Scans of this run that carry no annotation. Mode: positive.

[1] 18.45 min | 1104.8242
558.4464 6, 591.3948 4, 609.4264 47, 627.4106 100, 628.0896 2, 645.4562 3, 955.7473 3, 973.7944 5, 1086.8751 26

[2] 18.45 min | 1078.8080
173.1281 24, 201.1233 37, 296.1967 42, 314.2069 44, 397.2418 25, 424.4157 36, 452.4097 31, 478.3007 22, 496.3117 36, 521.4296 78, 539.4401 24, 581.4012 22, 588.5089 20, 591.3838 54, 606.5193 61, 609.3960 100, 627.4055 32, 634.5135 37

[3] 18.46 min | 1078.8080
558.4349 5, 591.4642 6, 609.3912 39, 627.4545 100, 645.5010 4, 929.7234 3, 947.8833 6, 1060.8254 27

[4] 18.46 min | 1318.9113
469.3508 23, 651.7706 21, 795.8992 34, 805.6985 21, 857.6042 22, 906.5888 27, 955.8215 26, 1033.9001 23, 1069.8986 24, 1129.9310 25, 1188.6572 23, 1197.9785 42, 1215.7637 25, 1275.6193 25, 1285.8014 21, 1300.6782 100, 1301.3113 64, 1302.1166 49

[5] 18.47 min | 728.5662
95.0850 2, 109.1005 2, 184.0729 100, 292.2625 2, 302.2837 7, 303.2867 6, 362.3040 4, 363.3087 6, 551.5007 12, 569.5108 21, 587.5207 24, 710.6622 3

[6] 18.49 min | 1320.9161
522.5203 8, 721.6302 8, 742.7729 13, 743.6785 14, 788.9509 8, 955.8583 12, 967.7217 13, 983.9105 14, 985.9017 12, 1035.7948 10, 1149.9780 9, 1181.7500 10, 1191.0457 8, 1201.9772 11, 1217.7897 10, 1234.9020 8, 1284.9431 9, 1303.0477 100

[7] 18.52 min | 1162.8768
173.1289 15, 205.9189 13, 296.1984 14, 314.2059 19, 315.8721 12, 391.3477 12, 450.4246 14, 496.3185 20, 514.3283 15, 547.4459 40, 591.3847 34, 609.3967 100, 627.4011 38, 632.5364 24, 660.5266 21, 1015.7579 12, 1060.4932 11, 1129.0446 13

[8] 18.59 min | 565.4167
311.3207 6, 357.2527 100, 358.2504 4, 361.2032 6, 391.3168 3, 425.3204 7, 429.2865 4, 441.2945 6, 469.3738 25, 470.4445 4, 473.5006 3, 479.4337 3, 497.3089 17, 509.3692 6, 529.6088 3, 546.7058 20, 547.4979 94, 548.3440 6

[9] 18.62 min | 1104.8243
558.4485 4, 591.4142 5, 609.4607 43, 627.4797 100, 645.4724 3, 955.8408 4, 973.8644 6, 1086.9214 21

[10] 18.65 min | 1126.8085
592.3821 4, 625.3904 6, 643.4033 49, 661.4495 100, 675.5341 3, 943.7527 2, 961.8531 4, 1108.8685 19

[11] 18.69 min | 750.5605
183.9894 16, 609.6467 10, 637.7048 9, 662.7881 7, 692.6796 9, 708.7554 14, 714.7081 9, 715.6227 14, 731.7585 23, 732.7564 100, 733.8204 25

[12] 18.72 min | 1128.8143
592.4651 4, 593.3753 5, 625.3968 5, 626.3049 5, 643.4282 23, 644.4099 46, 645.4301 27, 657.4589 4, 658.5532 5, 661.4080 53, 662.4333 100, 663.4045 78, 664.6685 5, 675.4357 7, 676.4324 15, 677.4330 11, 963.8272 5, 1110.8260 57

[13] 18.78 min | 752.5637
104.1066 36, 166.0625 7, 184.0730 100, 210.0883 2, 466.3284 7, 514.3284 4, 752.5645 79

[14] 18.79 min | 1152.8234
606.4100 5, 625.4862 2, 639.5439 7, 643.4149 25, 657.4514 52, 661.4785 35, 675.4346 100, 969.8601 2, 987.8144 4, 1094.8252 4, 1134.8594 31, 1152.8202 24

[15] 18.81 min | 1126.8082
592.3826 4, 625.3303 5, 643.3778 47, 657.4446 18, 661.3934 100, 662.0989 4, 675.3776 33, 961.8683 6, 1108.8503 26

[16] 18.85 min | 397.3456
135.0568 4, 149.0633 7, 161.0804 6, 163.0809 25, 175.0315 7, 177.0895 13, 189.1724 5, 191.1039 8, 203.0945 4, 205.1826 5, 257.2187 4, 261.1789 100, 271.1435 6, 275.2045 4, 315.2881 4, 339.2595 9, 379.3220 25, 397.3430 19

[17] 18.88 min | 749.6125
245.1227 9, 358.1829 7, 505.4388 9, 523.4532 3, 608.6689 3, 618.5471 13, 635.2473 2, 636.5331 100, 637.1528 3, 650.5424 3, 721.6877 3, 730.7450 2, 731.6149 14

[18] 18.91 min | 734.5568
184.0380 100, 185.0194 20, 186.0192 3, 259.1927 2, 276.2018 6, 278.2294 2, 356.3360 3, 392.2976 3, 474.4555 2, 496.4203 3, 536.5383 22, 554.5346 45, 556.5446 10, 572.5502 17, 593.5830 3, 715.6385 4, 716.6548 10

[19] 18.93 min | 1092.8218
112.0221 34, 139.0470 29, 261.2670 30, 379.2324 35, 404.2598 36, 448.8146 27, 517.4329 38, 535.4435 81, 578.8552 29, 609.3962 91, 614.3959 32, 620.5311 100, 651.4938 28, 678.2788 26, 693.6285 33, 767.5391 31, 824.6559 34, 912.8340 30

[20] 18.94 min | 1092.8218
478.2856 2, 558.3968 5, 591.3841 4, 609.4239 45, 623.5415 3, 627.3935 100, 641.4648 9, 645.5126 3, 961.7938 5, 979.8348 2, 1074.8973 22

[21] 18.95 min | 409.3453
133.0336 23, 173.1178 12, 175.0760 15, 189.1076 38, 201.1258 9, 203.1109 11, 217.1242 16, 253.1386 12, 269.1329 35, 271.1781 50, 273.1774 58, 285.1548 11, 311.1937 18, 325.2109 47, 351.3469 27, 373.3444 15, 391.3517 100, 409.3484 27

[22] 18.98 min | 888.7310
549.3715 3, 593.3400 3, 594.2980 4, 609.2415 7, 610.2416 15, 790.8023 100, 808.8139 62, 852.7311 3, 860.6699 2, 870.6832 21, 871.7215 3, 888.7294 12

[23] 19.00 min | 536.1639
147.0655 23, 149.0447 28, 221.0842 12, 223.0633 9, 281.0505 100, 299.0612 39, 326.9654 14, 341.0174 16, 344.9759 9, 355.0696 2, 359.0278 6, 415.0360 42, 503.1070 2

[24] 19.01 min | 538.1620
147.0653 38, 149.0445 46, 149.0619 9, 151.0412 13, 221.0839 15, 223.0662 9, 281.0504 89, 282.0508 42, 283.0476 100, 299.0609 34, 300.0620 16, 301.0581 38, 328.9622 19, 343.0145 21, 346.9727 11, 415.0352 10, 416.0360 10, 417.0339 72

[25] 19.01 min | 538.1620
281.0225 9, 282.0161 5, 282.9980 11, 504.1969 3, 505.1184 41, 519.5591 2, 521.0555 100, 521.6701 3

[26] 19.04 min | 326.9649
87.0794 27, 109.1116 6, 111.1143 11, 131.1714 10, 133.0919 10, 163.1666 17, 175.1720 12, 183.1208 10, 189.1053 20, 221.1068 37, 235.2195 9, 257.2370 16, 265.2381 10, 267.3061 14, 271.2401 65, 293.1867 32, 294.0414 8, 309.1151 100

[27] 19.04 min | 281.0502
73.9328 12, 83.0727 5, 125.0603 6, 151.0793 6, 155.0295 7, 163.0284 17, 180.0831 8, 192.9912 6, 199.0934 6, 221.2396 9, 224.9373 7, 246.1388 10, 248.8777 17, 262.1714 29, 263.1706 100, 264.1863 26, 265.1899 18, 266.9864 4

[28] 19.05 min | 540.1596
147.0652 28, 149.0445 32, 149.0618 20, 151.0411 24, 281.0504 31, 282.0508 27, 283.0475 100, 284.0479 34, 285.0447 43, 301.0581 40, 302.0587 12, 303.0554 17, 330.9605 12, 343.0142 13, 345.0118 12, 417.0337 23, 418.0331 19, 419.0316 56

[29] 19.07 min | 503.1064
147.0654 58, 149.0446 75, 167.0552 4, 221.0839 27, 239.0944 5, 281.0504 100, 299.0611 39, 326.9650 39, 341.0172 28, 344.9757 23, 359.0277 10, 399.0058 3, 415.0357 44

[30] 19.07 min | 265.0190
81.0891 12, 95.0830 4, 152.1488 14, 155.0547 13, 207.1555 18, 247.2917 100, 250.9017 15, 255.8922 11

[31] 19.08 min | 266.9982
248.9800 63, 250.9838 100

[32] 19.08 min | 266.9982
118.9774 88, 151.0573 26, 169.1291 100, 207.2478 51, 240.8539 74, 257.1678 60, 259.0814 30

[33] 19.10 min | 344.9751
153.1023 17, 181.0728 7, 201.0433 7, 221.1516 20, 223.2217 7, 231.1955 6, 233.2097 7, 243.0429 11, 246.1908 19, 257.1267 6, 289.0644 36, 298.1857 8, 299.2328 29, 327.2551 100, 328.9715 13, 329.9303 7

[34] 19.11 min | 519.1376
264.2936 6, 280.9632 48, 298.9419 5, 500.4593 3, 501.4198 4, 503.0783 100

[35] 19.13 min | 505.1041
147.0652 79, 149.0444 100, 149.0614 21, 151.0409 32, 221.0839 30, 223.0797 19, 281.0501 78, 282.0509 39, 283.0472 98, 299.0609 29, 301.0579 34, 326.9642 18, 328.9621 49, 343.0139 31, 344.9757 15, 346.9720 33, 361.0240 16, 417.0342 75

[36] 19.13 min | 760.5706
184.0729 100, 185.0765 23, 186.0771 10, 496.3621 4, 498.3775 5, 500.3935 3

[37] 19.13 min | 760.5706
184.0246 100, 185.0089 29, 185.9860 10, 478.3466 7, 480.3950 8, 482.3644 7, 496.3985 20, 498.3588 25, 500.4227 16, 536.3969 2, 684.7986 2, 702.6791 4, 741.9096 2, 742.6420 6

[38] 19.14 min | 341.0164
119.0777 2, 133.1697 2, 137.1369 2, 219.2683 3, 243.2283 3, 261.0976 7, 266.1780 3, 267.2950 7, 283.2247 5, 313.3616 4, 323.0265 35, 324.9555 90, 325.9800 100, 327.1136 5

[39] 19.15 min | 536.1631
147.0655 23, 149.0447 27, 221.0842 12, 223.0632 10, 239.0947 2, 281.0505 100, 299.0612 38, 326.9654 14, 341.0173 15, 344.9760 8, 355.0697 2, 359.0279 6, 415.0361 39, 503.1080 2

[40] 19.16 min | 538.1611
147.0654 33, 149.0445 42, 149.0619 11, 151.0413 12, 221.0841 15, 223.0667 10, 281.0504 85, 282.0507 39, 283.0476 100, 299.0609 30, 300.0620 15, 301.0582 38, 328.9622 21, 343.0146 20, 346.9734 12, 415.0347 10, 416.0367 10, 417.0339 69

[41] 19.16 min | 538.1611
281.0509 10, 282.0152 5, 283.0568 12, 505.0887 42, 521.1229 100, 521.7972 3

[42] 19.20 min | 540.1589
147.0653 26, 149.0445 30, 149.0619 18, 151.0413 22, 281.0506 28, 282.0506 25, 283.0476 100, 284.0478 31, 285.0447 37, 301.0581 36, 302.0587 13, 303.0556 15, 328.9628 14, 330.9595 14, 345.0122 14, 417.0340 20, 418.0336 15, 419.0314 60

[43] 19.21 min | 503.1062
147.0653 56, 149.0445 70, 167.0550 4, 221.0838 28, 239.0940 5, 281.0503 100, 299.0610 36, 326.9651 39, 341.0170 27, 344.9757 23, 359.0274 10, 415.0358 46

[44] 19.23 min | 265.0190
181.0997 5, 187.0920 11, 189.1351 7, 190.9099 22, 206.2454 7, 221.2191 11, 247.2201 100, 254.9924 6

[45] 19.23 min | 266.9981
81.0975 14, 149.0854 7, 156.1830 6, 157.1177 10, 209.1904 5, 221.0461 5, 249.3022 100, 250.2924 7

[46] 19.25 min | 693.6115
116.0703 6, 184.0731 22, 185.0768 3, 237.2211 1, 352.2842 31, 353.2872 2, 366.2999 3, 370.2948 2, 380.3155 4, 411.3572 7, 425.3731 1, 439.3895 1, 693.6133 100

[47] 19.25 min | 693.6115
184.0531 28, 185.0725 3, 352.2887 100, 353.2854 7, 366.3392 12, 370.3186 7, 380.3627 15, 411.4030 21, 425.3841 3, 439.4509 4, 538.5928 7, 634.7103 6, 674.7223 5, 675.7101 15

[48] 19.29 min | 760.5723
129.1019 5, 184.0729 100, 185.0766 23, 186.0771 10, 393.3466 4, 496.3622 3, 500.3942 3, 518.3608 3, 536.3716 4

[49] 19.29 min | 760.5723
184.0381 100, 185.0042 22, 186.0137 9, 393.3217 17, 411.4779 7, 478.3818 6, 480.4866 4, 482.4301 6, 496.4179 14, 498.4642 8, 500.4481 20, 518.3746 12, 536.3976 53, 635.5866 28, 684.7463 6, 702.6656 9, 741.8371 4, 742.7352 20

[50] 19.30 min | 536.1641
147.0654 22, 149.0446 28, 221.0841 12, 223.0632 8, 262.2524 3, 263.2561 4, 264.2688 2, 281.0505 100, 299.0612 38, 326.9653 14, 341.0173 16, 344.9758 8, 355.0692 2, 359.0279 6, 415.0358 41, 503.1075 2

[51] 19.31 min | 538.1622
147.0653 37, 149.0446 50, 149.0621 10, 151.0413 14, 221.0836 15, 223.0652 12, 281.0505 88, 282.0509 39, 283.0477 100, 299.0609 33, 300.0609 15, 301.0583 38, 328.9626 19, 343.0151 20, 346.9729 13, 415.0366 9, 416.0354 12, 417.0343 70

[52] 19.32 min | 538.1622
280.9908 8, 281.9926 5, 282.9706 11, 504.3057 3, 505.1189 35, 519.4749 3, 521.0991 100

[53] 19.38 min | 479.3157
282.2528 2, 325.3389 2, 357.2552 2, 395.3091 2, 408.4038 11, 423.2445 4, 442.5164 2, 443.4503 20, 444.4624 5, 447.3565 31, 460.5152 7, 461.4364 100, 462.4588 15, 465.4095 6

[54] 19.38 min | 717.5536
184.0363 3, 558.6007 10, 576.5684 100, 698.7258 4, 699.6093 34

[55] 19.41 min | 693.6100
116.0703 13, 184.0732 9, 185.0769 2, 350.2684 34, 351.2717 11, 352.2843 10, 353.2875 3, 366.3000 10, 367.3026 3, 368.2794 2, 380.3156 9, 381.3186 3, 409.3421 7, 410.3448 3, 411.3574 2, 425.3735 2, 439.3888 2, 693.6135 100

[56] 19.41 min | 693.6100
184.1061 8, 350.3600 100, 351.3480 20, 352.3784 29, 353.3596 6, 366.3826 32, 367.3938 8, 368.3836 6, 380.3697 28, 381.3915 7, 409.4227 20, 410.4392 6, 411.4487 6, 439.5166 6, 634.6969 10, 675.8959 6, 676.8091 19

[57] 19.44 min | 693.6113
116.0702 4, 152.0564 1, 184.0730 25, 185.0766 3, 235.2048 1, 350.2681 20, 351.2715 1, 352.2839 3, 366.2997 3, 368.2791 1, 380.3153 4, 409.3419 5, 411.3565 1, 425.3734 1, 439.3886 1, 693.6129 100

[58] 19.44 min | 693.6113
184.0690 49, 185.0467 5, 350.3071 100, 351.2702 9, 352.3087 16, 366.3237 24, 368.2945 6, 380.3338 24, 381.3592 3, 409.3933 23, 411.4786 3, 425.3867 5, 439.4781 6, 538.5899 14, 552.6707 6, 634.6368 7, 674.6564 7, 675.6936 16

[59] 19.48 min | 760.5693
184.0729 100, 185.0765 23, 186.0772 9, 236.1489 3, 480.3680 4, 498.3777 18

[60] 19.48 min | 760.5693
183.9908 72, 185.0439 26, 186.0067 8, 480.4131 38, 481.5551 5, 482.4291 3, 496.5196 3, 498.4214 100, 499.4584 13, 500.5469 5, 501.5842 2, 619.6953 3, 635.8497 3, 666.6797 2, 684.6699 5, 702.7977 8, 724.8386 3, 742.7888 26

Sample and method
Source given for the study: soil microbial community
MS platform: LTQ Orbitrap Velos Pro
Sample: material: arid grassland soil; method: LC-MS/MS positive mode, reversed-phase lipidomics; time: 0 min after wet-up; treatment: dry soil, no rewetting
Study: Influence of drought and wet-up on the soil lipidome (PNNL Soils SFA)
Accession: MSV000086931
